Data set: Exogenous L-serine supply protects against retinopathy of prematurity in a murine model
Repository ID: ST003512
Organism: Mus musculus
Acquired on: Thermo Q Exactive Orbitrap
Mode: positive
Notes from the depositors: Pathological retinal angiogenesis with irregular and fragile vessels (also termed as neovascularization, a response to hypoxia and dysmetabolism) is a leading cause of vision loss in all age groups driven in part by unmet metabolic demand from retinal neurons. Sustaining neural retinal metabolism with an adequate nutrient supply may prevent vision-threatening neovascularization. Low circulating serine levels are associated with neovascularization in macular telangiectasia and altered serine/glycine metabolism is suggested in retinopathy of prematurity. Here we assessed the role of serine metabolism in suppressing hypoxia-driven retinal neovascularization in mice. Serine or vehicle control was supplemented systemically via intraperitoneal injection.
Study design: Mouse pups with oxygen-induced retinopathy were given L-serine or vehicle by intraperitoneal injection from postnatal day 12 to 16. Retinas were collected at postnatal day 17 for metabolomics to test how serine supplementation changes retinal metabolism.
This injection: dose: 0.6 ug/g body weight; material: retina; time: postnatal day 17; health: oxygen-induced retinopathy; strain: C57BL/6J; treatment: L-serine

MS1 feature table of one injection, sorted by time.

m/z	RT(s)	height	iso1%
250.987	224	6.1e4	-
137.018	224	5.6e4	-
594.887	224	4.0e4	-
753.560	224	3.9e4	-
461.870	224	3.8e4	-
243.946	224	3.4e4	-
718.536	224	3.3e4	-
596.884	224	2.9e4	-
702.541	224	2.3e4	-
785.650	224	2.2e4	-
80.050	226	2.0e5	6
181.025	226	9.7e4	-
333.947	226	7.3e4	-
459.872	226	6.5e4	-
759.635	226	5.0e4	-
813.682	226	4.7e4	-
778.571	226	3.5e4	-
129.102	226	2.9e4	-
195.112	226	2.7e4	-
796.582	226	2.4e4	-
787.666	226	2.3e4	-
348.133	226	2.2e4	-
192.159	227	4.6e4	-
255.064	227	3.6e4	-
286.200	227	2.1e4	-
108.056	228	5.0e4	-
117.066	229	2.3e4	-
135.993	231	9.2e4	-
144.951	231	3.3e4	-
120.056	232	7.8e4	-
145.014	232	3.5e4	-
256.174	233	4.9e4	-
322.846	233	3.4e4	-
285.297	233	2.9e4	-
505.934	233	2.4e4	-
136.049	236	8.1e4	-
135.992	237	8.8e4	-
385.985	237	3.8e4	-
194.885	237	3.5e4	-
277.078	237	3.4e4	-
299.093	237	2.5e4	-
326.843	237	2.4e4	-
140.143	237	2.1e4	-
504.930	238	1.2e5	-
506.928	238	6.0e4	-
357.967	238	2.1e4	-
139.135	240	4.5e4	-
75.056	241	8.1e4	-
137.082	241	7.0e4	-
87.056	241	5.7e4	-
156.076	241	3.4e4	-
141.077	241	3.0e4	-
153.077	241	2.8e4	-
383.987	242	7.0e4	-
263.980	244	1.7e5	9
103.955	244	1.3e5	-
384.977	245	1.5e5	-
325.995	245	8.6e4	-
327.994	245	3.1e4	-
389.957	245	2.5e4	-
174.021	246	5.2e4	-
219.079	246	4.4e4	-
386.973	246	2.2e4	-
169.097	248	2.6e4	-
221.016	248	2.4e4	-
352.015	250	4.6e4	-
342.947	251	1.8e5	6
109.076	251	1.0e5	-
227.175	251	7.8e4	17
145.014	251	3.4e4	-
134.060	253	3.7e4	-
166.065	253	2.6e4	-
310.041	255	3.0e4	-
203.138	258	4.4e4	-
100.076	259	2.2e5	5
130.068	259	1.4e5	-
308.042	259	7.5e4	-
296.978	259	7.5e4	-
298.976	259	3.4e4	-
324.036	261	4.4e4	-
464.993	263	1.2e5	12
127.039	263	3.1e4	-
128.070	267	2.4e4	-
211.097	268	8.8e4	-
144.101	268	2.4e4	-
152.016	268	2.4e4	-
493.024	269	4.1e4	-
191.989	269	4.1e4	-
84.056	271	2.4e5	-
110.071	271	2.2e5	-
99.055	271	2.1e5	-
114.066	271	2.0e5	-
140.081	271	1.9e5	-
88.051	271	1.7e5	-
100.051	271	1.6e5	-
86.060	271	1.6e5	-
126.066	271	1.6e5	-
79.042	271	1.5e5	-
113.071	271	1.4e5	-
137.082	271	1.4e5	-
128.081	271	1.4e5	-
85.040	271	1.2e5	-
141.077	271	1.0e5	-
115.087	271	9.4e4	-
154.097	271	7.6e4	-
170.092	271	6.9e4	-
99.067	271	6.1e4	-
153.076	271	4.7e4	-
74.072	271	4.5e4	-
311.983	271	4.4e4	-
228.231	271	3.9e4	-
168.076	271	3.9e4	-
195.087	271	3.5e4	-
179.092	271	3.2e4	-
96.056	271	3.0e4	-
113.107	271	2.9e4	-
114.055	271	2.5e4	-
252.108	271	2.4e4	-
495.021	271	2.3e4	-
78.357	272	3.5e4	-
84.681	273	3.7e4	-
69.894	275	4.7e4	-
353.839	275	4.6e4	-
100.648	275	3.3e4	-
124.086	276	2.0e5	-
105.045	276	1.5e5	-
123.435	276	8.2e4	-
228.001	276	7.4e4	-
105.954	276	6.3e4	-
145.013	276	4.8e4	-
147.055	276	3.6e4	-
462.155	276	3.5e4	-
88.458	276	3.2e4	-
372.318	276	2.2e4	-
232.008	277	6.5e4	-
78.034	277	6.5e4	-
78.358	277	6.4e4	-
69.893	277	5.4e4	-
88.459	277	5.2e4	-
133.997	277	5.1e4	-
120.011	277	5.0e4	-
115.538	277	4.7e4	-
157.260	277	4.1e4	-
279.575	277	3.9e4	-
78.327	277	3.3e4	-
97.048	277	3.3e4	-
69.893	277	3.1e4	-
132.964	277	3.1e4	-
115.483	277	2.8e4	-
69.867	277	2.4e4	-
92.170	277	2.3e4	-
67.922	277	2.3e4	-
267.144	277	2.2e4	-
90.966	277	2.2e4	-
95.929	277	2.1e4	-
89.060	278	7.2e4	-
168.122	278	6.7e4	-
78.034	278	6.6e4	-
330.226	278	4.3e4	-
115.539	278	4.1e4	-
279.578	278	3.7e4	-
157.262	278	3.5e4	-
324.844	278	3.5e4	-
133.998	278	3.5e4	-
81.116	278	3.5e4	-
905.836	278	3.4e4	-
100.648	278	3.4e4	-
84.520	278	2.8e4	-
106.029	278	2.8e4	-
67.159	278	2.8e4	-
82.129	278	2.7e4	-
89.785	278	2.5e4	-
226.456	278	2.4e4	-
67.310	278	2.4e4	-
94.651	278	2.2e4	-
226.003	280	1.5e5	-
122.676	280	8.9e4	-
84.682	280	6.8e4	-
88.459	280	4.7e4	-
78.359	280	4.4e4	-
194.153	280	4.4e4	-
462.160	280	4.2e4	-
69.894	280	3.8e4	-
192.887	280	3.6e4	-
629.051	280	3.4e4	-
187.154	280	3.1e4	-
172.152	280	2.9e4	-
87.717	280	2.2e4	-
83.370	280	2.1e4	-
237.910	281	1.2e5	-
122.047	281	9.5e4	-
225.947	281	7.0e4	-
78.359	281	4.2e4	-
234.917	281	3.3e4	-
187.126	281	3.0e4	-
322.846	281	2.6e4	-
83.790	281	2.5e4	-
88.399	281	2.2e4	-
130.966	282	6.2e4	-
340.393	282	4.4e4	-
574.790	282	3.5e4	-
827.701	282	3.3e4	-
79.533	282	2.8e4	-
265.078	282	2.8e4	-
69.892	282	2.4e4	-
84.683	283	5.8e4	-
221.843	283	4.9e4	-
123.431	283	3.8e4	-
574.799	283	3.6e4	-
236.915	283	3.6e4	-
629.043	283	3.0e4	-
787.665	283	2.9e4	-
69.867	283	2.6e4	-
100.645	283	2.6e4	-
746.568	283	2.5e4	-
130.086	283	2.4e4	-
69.011	283	2.4e4	-
122.071	284	2.3e5	-
136.087	284	2.1e5	-
126.066	284	1.9e5	-
154.097	284	1.9e5	-
114.066	284	1.9e5	-
85.076	284	1.8e5	-
95.061	284	1.6e5	-
113.071	284	1.6e5	-
128.081	284	1.5e5	-
109.076	284	1.4e5	-
152.081	284	1.4e5	-
138.066	284	1.3e5	-
127.086	284	1.2e5	-
125.082	284	1.2e5	-
100.051	284	1.2e5	-
156.076	284	1.2e5	-
85.040	284	1.1e5	-
111.055	284	1.1e5	-
167.092	284	9.7e4	-
149.082	284	9.0e4	-
97.040	284	8.1e4	-
89.071	284	7.7e4	-
129.066	284	6.9e4	-
165.113	284	6.5e4	-
169.071	284	5.9e4	-
168.112	284	5.3e4	-
78.357	284	5.2e4	-
102.092	284	5.1e4	-
89.035	284	4.7e4	-
111.067	284	4.4e4	-
187.003	284	4.0e4	-
114.055	284	3.3e4	-
116.082	284	2.4e4	-
84.683	286	5.2e4	-
100.647	286	4.5e4	-
78.328	286	3.0e4	-
684.048	286	3.0e4	-
253.190	286	2.3e4	-
221.896	286	2.2e4	-
102.066	287	5.2e4	-
122.071	287	5.2e4	-
123.964	287	3.4e4	-
144.950	289	4.4e4	-
206.066	289	2.7e4	-
127.050	290	2.4e5	-
150.058	290	2.4e4	-
144.065	292	7.1e4	-
192.068	292	5.6e4	-
123.030	293	2.0e5	-
176.037	293	4.3e4	-
183.988	293	3.4e4	-
123.080	294	1.7e5	-
155.070	294	2.3e4	-
226.052	296	2.3e4	-
206.047	298	4.7e4	-
249.072	298	4.7e4	-
115.050	298	2.8e4	-
89.035	301	5.8e4	-
148.042	302	2.0e5	4
154.049	302	2.0e5	6
205.063	302	1.0e5	-
266.062	302	8.3e4	-
136.039	302	6.6e4	-
118.086	302	4.9e4	-
249.035	303	3.5e4	-
152.049	303	2.6e4	-
177.065	303	2.5e4	-
137.082	305	1.0e5	-
138.102	305	2.4e4	-
150.077	306	2.4e4	-
85.011	306	2.1e4	-
282.118	308	1.8e5	11
120.081	308	2.3e4	-
204.032	308	2.2e4	-
114.066	311	2.3e5	-
99.056	311	2.2e5	-
97.076	311	2.0e5	-
84.056	311	2.0e5	-
113.071	311	2.0e5	-
137.082	311	1.9e5	-
75.056	311	1.8e5	-
73.077	311	1.8e5	-
122.071	311	1.6e5	-
126.066	311	1.6e5	-
89.071	311	1.5e5	-
91.051	311	1.3e5	-
88.051	311	1.3e5	-
103.050	311	1.3e5	-
128.082	311	1.2e5	-
116.082	311	1.2e5	-
89.035	311	1.0e5	-
156.076	311	1.0e5	-
100.051	311	1.0e5	-
130.061	311	8.9e4	-
115.087	311	8.9e4	-
131.081	311	8.6e4	-
154.097	311	8.5e4	-
141.077	311	8.1e4	-
155.092	311	8.1e4	-
138.066	311	7.2e4	-
103.087	311	7.1e4	-
153.076	311	6.7e4	-
129.066	311	6.5e4	-
142.061	311	6.3e4	-
167.092	311	6.3e4	-
170.092	311	6.2e4	-
115.050	311	6.1e4	-
136.087	311	6.1e4	-
151.097	311	6.0e4	-
142.097	311	5.3e4	-
123.066	311	5.3e4	-
99.092	311	4.5e4	-
179.092	311	4.4e4	-
145.097	311	4.3e4	-
132.076	311	4.2e4	-
100.040	311	3.9e4	-
99.067	311	3.9e4	-
147.076	311	3.6e4	-
143.081	311	3.6e4	-
141.065	311	3.3e4	-
195.087	311	3.3e4	-
193.108	311	3.1e4	-
139.061	311	3.0e4	-
165.076	311	2.9e4	-
172.071	311	2.7e4	-
163.097	311	2.6e4	-
128.045	311	2.5e4	-
164.093	311	2.3e4	-
145.014	312	4.0e4	-
79.022	314	1.1e5	-
103.955	315	1.7e5	-
211.118	315	1.1e5	10
349.073	315	4.3e4	-
144.951	315	4.1e4	-
281.047	315	3.9e4	-
229.049	317	1.2e5	-
263.037	317	2.4e4	-
151.061	319	4.6e4	-
105.954	321	6.2e4	-
190.050	321	2.5e4	-
235.118	322	2.6e4	-
140.143	323	4.1e4	-
157.169	323	3.2e4	-
116.071	326	2.1e5	-
194.983	326	1.0e5	-
306.910	326	5.7e4	-
81.034	326	3.7e4	-
199.008	326	3.0e4	-
99.044	326	2.8e4	-
365.846	326	2.3e4	-
254.101	327	3.1e4	-
406.872	327	2.8e4	-
408.870	327	2.7e4	-
117.055	327	2.6e4	-
303.924	330	2.4e5	-
182.922	330	7.3e4	-
170.117	330	7.0e4	-
227.943	330	6.1e4	-
275.946	330	2.8e4	-
259.981	330	2.2e4	-
304.211	332	1.4e5	17
305.922	332	9.6e4	-
335.914	332	5.6e4	-
270.944	332	3.4e4	-
184.920	332	3.2e4	-
337.912	332	2.7e4	-
119.994	332	2.6e4	-
188.127	332	2.4e4	-
377.144	332	2.4e4	-
114.128	332	2.2e4	-
90.038	334	2.3e5	-
202.179	334	3.3e4	-
87.056	336	4.2e4	-
160.133	336	3.1e4	-
128.082	336	3.1e4	-
89.035	336	2.6e4	-
167.092	337	7.6e4	-
75.056	337	6.2e4	-
154.061	337	3.7e4	-
102.066	337	3.1e4	-
197.962	337	2.8e4	-
372.963	338	6.7e4	-
150.034	338	5.9e4	-
